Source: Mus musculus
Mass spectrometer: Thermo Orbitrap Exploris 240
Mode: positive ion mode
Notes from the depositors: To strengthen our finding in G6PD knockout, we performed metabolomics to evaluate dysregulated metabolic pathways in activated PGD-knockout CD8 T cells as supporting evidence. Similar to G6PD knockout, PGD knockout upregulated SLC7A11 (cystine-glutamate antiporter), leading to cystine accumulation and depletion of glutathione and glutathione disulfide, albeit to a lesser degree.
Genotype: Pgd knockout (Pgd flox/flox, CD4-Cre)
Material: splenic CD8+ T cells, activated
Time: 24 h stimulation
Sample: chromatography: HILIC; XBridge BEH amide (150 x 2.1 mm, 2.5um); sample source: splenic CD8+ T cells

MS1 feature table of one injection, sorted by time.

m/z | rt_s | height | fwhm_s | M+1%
212.897 | 805 | 3.3e4 | 19 | -
294.227 | 805 | 3.1e4 | 10 | -
584.089 | 806 | 4.5e5 | 7 | 27
286.151 | 806 | 4.4e5 | 7 | 12
391.066 | 806 | 3.8e5 | 6 | -
134.117 | 806 | 3.2e5 | 69 | -
276.119 | 806 | 2.5e5 | 6 | -
586.095 | 806 | 1.9e5 | 7 | -
405.009 | 806 | 1.6e5 | 8 | 22
464.082 | 806 | 1.5e5 | 6 | -
429.012 | 806 | 1.2e5 | 7 | -
356.076 | 806 | 1.1e5 | 6 | -
196.918 | 806 | 8.8e4 | 52 | -
390.082 | 806 | 8.5e4 | 5 | -
184.045 | 806 | 8.1e4 | 54 | -
375.198 | 806 | 7.9e4 | 8 | -
143.081 | 806 | 7.7e4 | 6 | -
165.051 | 806 | 7.4e4 | 66 | -
589.044 | 806 | 6.0e4 | 6 | -
335.038 | 806 | 5.8e4 | 5 | -
285.119 | 806 | 5.0e4 | 6 | -
296.066 | 806 | 4.8e4 | 6 | -
300.645 | 806 | 4.7e4 | 23 | -
300.130 | 806 | 4.7e4 | 6 | -
382.200 | 806 | 4.4e4 | 9 | -
177.024 | 806 | 4.2e4 | 11 | -
164.091 | 806 | 4.0e4 | 9 | -
235.092 | 806 | 3.7e4 | 6 | -
210.115 | 806 | 3.6e4 | 16 | -
297.958 | 806 | 3.3e4 | 8 | -
144.066 | 808 | 3.1e5 | 8 | -
353.027 | 808 | 2.4e5 | 8 | -
140.002 | 808 | 2.3e5 | 66 | -
307.973 | 808 | 2.1e5 | 24 | 8
365.105 | 808 | 9.6e4 | 13 | -
486.064 | 808 | 8.6e4 | 6 | -
375.009 | 808 | 4.7e4 | 6 | -
304.124 | 808 | 4.6e4 | 13 | -
195.117 | 808 | 3.7e4 | 30 | -
199.990 | 808 | 3.6e4 | 12 | -
195.117 | 808 | 3.6e4 | 24 | -
183.074 | 808 | 3.3e4 | 6 | -
178.008 | 810 | 1.7e5 | 13 | -
198.085 | 810 | 1.3e5 | 12 | -
170.092 | 811 | 5.3e5 | 15 | -
155.043 | 811 | 1.7e5 | 14 | -
198.089 | 813 | 5.9e5 | 12 | -
122.081 | 813 | 2.7e5 | 15 | -
686.098 | 813 | 1.3e5 | 7 | 27
340.080 | 813 | 1.0e5 | 9 | -
174.160 | 813 | 9.3e4 | 13 | -
405.209 | 813 | 4.4e4 | 7 | -
359.124 | 813 | 4.2e4 | 10 | -
381.064 | 813 | 3.3e4 | 10 | -
263.037 | 813 | 3.1e4 | 9 | -
428.036 | 815 | 2.8e5 | 16 | 16
223.045 | 815 | 1.6e5 | 15 | -
284.995 | 815 | 1.0e5 | 9 | -
281.048 | 815 | 8.1e4 | 9 | -
361.079 | 815 | 7.9e4 | 5 | -
157.083 | 815 | 7.9e4 | 17 | -
335.073 | 815 | 7.9e4 | 7 | -
128.953 | 815 | 6.3e4 | 10 | -
278.987 | 815 | 5.4e4 | 7 | -
296.950 | 815 | 4.9e4 | 10 | -
253.008 | 815 | 3.9e4 | 9 | -
213.016 | 817 | 3.3e5 | 13 | 10
322.070 | 817 | 3.3e5 | 8 | 7
276.192 | 817 | 1.8e5 | 9 | -
282.057 | 817 | 9.2e4 | 7 | -
156.076 | 817 | 6.5e4 | 10 | -
489.114 | 817 | 3.7e4 | 7 | -
361.183 | 818 | 1.8e5 | 8 | 13
142.948 | 818 | 8.0e4 | 6 | -
324.059 | 818 | 5.2e4 | 6 | -
293.098 | 820 | 5.3e5 | 13 | 9
447.067 | 820 | 1.9e5 | 6 | 16
187.000 | 820 | 1.0e5 | 11 | -
171.005 | 820 | 8.3e4 | 8 | -
198.096 | 820 | 6.9e4 | 8 | -
291.119 | 820 | 6.2e4 | 9 | -
351.158 | 820 | 5.1e4 | 12 | -
302.946 | 820 | 5.0e4 | 5 | -
358.876 | 820 | 4.4e4 | 6 | -
145.049 | 820 | 3.5e4 | 6 | -
218.125 | 821 | 6.4e5 | 7 | 4
196.961 | 821 | 2.6e5 | 9 | -
280.964 | 821 | 1.9e5 | 20 | -
201.015 | 821 | 9.0e4 | 9 | -
336.894 | 821 | 6.8e4 | 15 | -
218.943 | 821 | 6.6e4 | 12 | -
256.928 | 821 | 5.8e4 | 28 | -
120.966 | 821 | 5.7e4 | 24 | -
273.037 | 821 | 5.4e4 | 9 | -
192.032 | 821 | 4.8e4 | 15 | -
327.596 | 823 | 9.7e4 | 7 | -
487.006 | 823 | 9.0e4 | 9 | -
680.963 | 823 | 4.9e4 | 6 | -
223.000 | 823 | 3.5e4 | 10 | -
353.920 | 823 | 3.4e4 | 13 | -
